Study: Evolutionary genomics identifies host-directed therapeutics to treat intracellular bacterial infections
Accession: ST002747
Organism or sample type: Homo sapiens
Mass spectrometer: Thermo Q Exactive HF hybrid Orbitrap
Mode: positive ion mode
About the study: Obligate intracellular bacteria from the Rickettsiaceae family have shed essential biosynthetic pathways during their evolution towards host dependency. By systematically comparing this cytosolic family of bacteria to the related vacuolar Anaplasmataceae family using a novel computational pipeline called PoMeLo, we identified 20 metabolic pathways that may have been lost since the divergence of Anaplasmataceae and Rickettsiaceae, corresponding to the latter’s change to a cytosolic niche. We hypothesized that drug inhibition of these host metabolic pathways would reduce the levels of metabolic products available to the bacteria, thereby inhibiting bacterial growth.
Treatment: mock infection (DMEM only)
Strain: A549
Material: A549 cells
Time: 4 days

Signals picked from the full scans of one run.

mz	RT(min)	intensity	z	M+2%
816.706	7.78	1.9e6	-	-
692.667	7.78	1.4e6	1	-
686.582	7.78	1.3e6	1	15
1296.251	7.78	1.2e6	1	47
802.632	7.79	9.6e6	1	13
264.268	7.79	2.0e6	1	-
1482.302	7.79	2.0e6	1	55
829.685	7.79	1.2e6	-	-
301.796	7.79	8.3e5	-	-
709.718	7.81	2.9e6	1	-
858.693	7.81	2.5e6	1	-
1292.217	7.81	1.2e6	1	-
913.818	7.81	8.9e5	1	-
604.603	7.81	1.1e7	1	-
794.687	7.81	5.5e6	1	16
853.651	7.81	5.2e6	1	20
634.613	7.81	3.1e6	1	-
1076.790	7.81	1.2e6	1	25
723.734	7.82	2.9e6	1	16
644.596	7.83	6.8e6	1	10
636.629	7.83	1.6e6	1	-
680.666	7.83	1.6e6	-	-
852.648	7.84	8.5e6	-	-
606.619	7.84	8.0e6	1	10
652.624	7.84	6.1e6	1	24
719.739	7.84	5.5e6	1	12
733.755	7.84	3.9e6	1	-
692.619	7.84	3.1e6	-	-
693.723	7.84	2.2e6	1	-
707.737	7.84	1.5e6	1	-
690.687	7.84	1.4e6	1	-
828.685	7.85	9.2e6	-	-
880.716	7.85	3.1e6	1	-
674.608	7.85	2.2e6	1	-
656.634	7.85	1.8e6	-	-
628.601	7.85	8.4e5	1	-
854.700	7.86	1.0e7	1	-
674.645	7.86	6.8e6	1	13
761.749	7.86	1.2e6	1	19
1102.805	7.86	1.1e6	1	29
884.710	7.87	4.1e6	1	19
851.700	7.87	2.8e6	-	-
922.726	7.87	2.6e6	1	18
696.627	7.87	2.6e6	1	17
852.688	7.87	1.5e6	-	-
775.766	7.87	1.3e6	1	-
657.638	7.87	9.5e5	-	-
824.692	7.88	1.3e6	-	-
856.715	7.92	9.7e6	1	-
804.684	7.92	8.5e6	1	15
842.708	7.92	4.7e6	1	15
824.615	7.92	1.2e6	1	15
624.642	7.92	9.9e5	-	-
864.690	7.95	3.1e6	1	18
859.731	7.95	1.4e6	1	-
858.726	7.95	1.0e6	-	-
718.635	7.96	9.8e5	-	-
633.582	7.96	1.9e6	1	11
650.609	7.97	3.1e6	1	-
882.731	7.97	1.9e6	1	-
655.564	7.98	3.4e6	1	12
814.714	8.01	9.8e5	-	-
651.648	8.02	1.2e6	1	-
836.695	8.02	9.4e5	1	-
692.619	8.02	4.1e6	1	13
697.575	8.02	2.9e6	1	12
624.630	8.04	1.6e6	1	10
670.611	8.06	5.0e6	1	-
922.726	8.06	2.4e6	1	-
800.689	8.06	1.3e6	-	-
808.620	8.06	9.2e5	1	-
630.619	8.07	2.7e6	1	-
735.734	8.07	2.0e6	1	-
812.654	8.07	1.9e6	1	-
706.682	8.07	1.5e6	1	-
906.260	8.07	1.4e6	1	79
749.750	8.07	2.6e6	1	-
786.637	8.08	4.4e6	1	-
684.627	8.08	2.2e6	1	10
662.645	8.10	5.1e6	1	12
692.656	8.10	1.3e6	1	-
763.765	8.10	9.1e5	1	19
644.635	8.11	1.6e6	1	-
849.699	8.11	1.3e6	-	-
744.651	8.11	9.9e5	1	15
669.655	8.11	9.7e5	1	-
816.648	8.12	1.1e6	1	20
826.713	8.13	4.0e6	1	14
646.650	8.13	1.3e6	1	-
1028.790	8.13	1.3e6	1	-
676.624	8.13	8.4e5	-	-
658.611	8.13	5.8e6	1	10
894.692	8.13	2.4e6	1	-
618.619	8.14	6.8e6	1	-
767.760	8.14	3.1e6	1	17
737.749	8.14	2.7e6	1	13
723.734	8.14	2.7e6	1	14
753.745	8.14	2.2e6	1	21
694.683	8.14	2.2e6	1	16
1354.255	8.14	2.0e6	1	47
1324.244	8.14	1.4e6	1	57
902.685	8.14	1.3e6	1	19
924.742	8.15	3.8e6	-	-
620.634	8.15	3.5e6	-	-
724.693	8.15	1.5e6	1	18
788.651	8.15	1.2e6	1	16
1054.805	8.15	9.8e5	-	-
739.727	8.15	8.9e5	1	-
868.717	8.15	8.9e5	1	-
868.675	8.15	8.3e5	1	-
920.708	8.16	4.4e6	1	-
956.780	8.16	1.2e6	1	26
865.714	8.17	3.3e6	1	-
925.745	8.17	2.5e6	1	8
621.638	8.17	1.5e6	1	-
707.739	8.17	9.8e5	-	-
721.754	8.17	8.9e5	1	-
856.724	8.25	4.8e6	1	-
923.729	8.25	9.8e5	-	-
878.706	8.25	3.4e6	1	16
605.548	8.26	7.5e6	1	9
1188.108	8.26	3.7e6	1	36
583.566	8.26	2.1e6	1	12
1215.127	8.27	1.3e6	-	-
858.730	8.27	8.9e5	1	-
854.664	8.27	1.2e6	1	-
609.582	8.28	8.8e5	1	-
631.564	8.29	2.2e6	-	-
1214.123	8.29	1.5e6	-	-
673.575	8.32	1.8e6	1	-
668.619	8.32	1.3e6	1	-
632.568	8.32	9.5e5	-	-
856.679	8.35	3.8e6	1	17
699.591	8.35	3.7e6	1	12
694.635	8.36	4.6e6	1	13
734.714	8.37	1.0e6	1	20
657.580	8.37	9.9e5	1	-
725.606	8.38	1.3e6	1	15
698.643	8.39	6.9e6	1	13
777.781	8.39	2.6e6	-	-
763.765	8.39	2.4e6	1	20
852.646	8.39	1.9e6	1	-
830.664	8.39	1.1e7	1	19
662.645	8.39	1.2e6	1	-
658.650	8.40	4.9e6	1	-
862.711	8.40	2.8e6	1	-
720.651	8.40	2.7e6	1	16
695.739	8.41	1.6e6	1	-
709.753	8.41	1.5e6	1	16
778.785	8.41	1.4e6	1	-
608.634	8.41	7.9e6	1	11
840.729	8.41	4.6e6	1	19
962.757	8.41	1.1e6	1	23
459.354	8.41	9.2e5	-	-
856.717	8.42	5.4e6	1	-
882.732	8.42	4.4e6	1	-
1348.281	8.42	1.3e6	1	44
660.665	8.43	4.5e6	1	12
614.624	8.43	1.1e6	-	-
695.703	8.43	8.6e5	-	-
688.600	8.44	1.8e6	1	15
880.678	8.44	1.7e6	1	26
912.741	8.44	1.3e6	1	17
747.770	8.44	1.1e6	1	20
771.719	8.44	8.5e5	1	-
680.655	8.45	2.0e6	1	18
264.268	8.45	1.6e6	-	-
694.682	8.45	1.5e6	-	-
860.707	8.45	1.2e6	1	-
1322.265	8.45	6.1e6	1	44
708.698	8.45	5.1e6	1	9
766.581	8.45	9.3e5	-	-
723.733	8.46	2.6e6	1	-
1300.283	8.46	1.7e6	1	48
761.786	8.46	1.1e6	1	-
735.770	8.48	5.8e6	1	-
721.755	8.49	6.7e6	1	12
1030.805	8.49	1.3e6	1	23
858.731	8.50	4.0e6	1	15
884.746	8.50	2.8e6	1	-
656.632	8.50	2.5e6	1	-
692.703	8.50	1.4e6	1	-
886.722	8.50	1.6e6	1	18
832.716	8.51	1.4e6	1	18
786.701	8.53	2.1e6	1	14
699.596	8.53	2.6e6	1	13
800.717	8.53	1.9e6	1	17
980.279	8.53	1.7e6	1	85
721.578	8.53	1.1e6	1	14
1056.821	8.55	8.9e5	1	-
814.669	8.61	1.2e6	1	-
652.661	8.66	1.7e6	1	11
1006.784	8.66	8.4e5	1	23
622.650	8.71	3.2e6	1	-
812.655	8.72	2.6e6	1	-
709.755	8.72	8.9e5	1	17
686.643	8.74	3.8e6	1	12
896.707	8.74	9.1e5	1	-
874.726	8.75	9.9e6	1	19
664.661	8.75	9.3e6	1	10
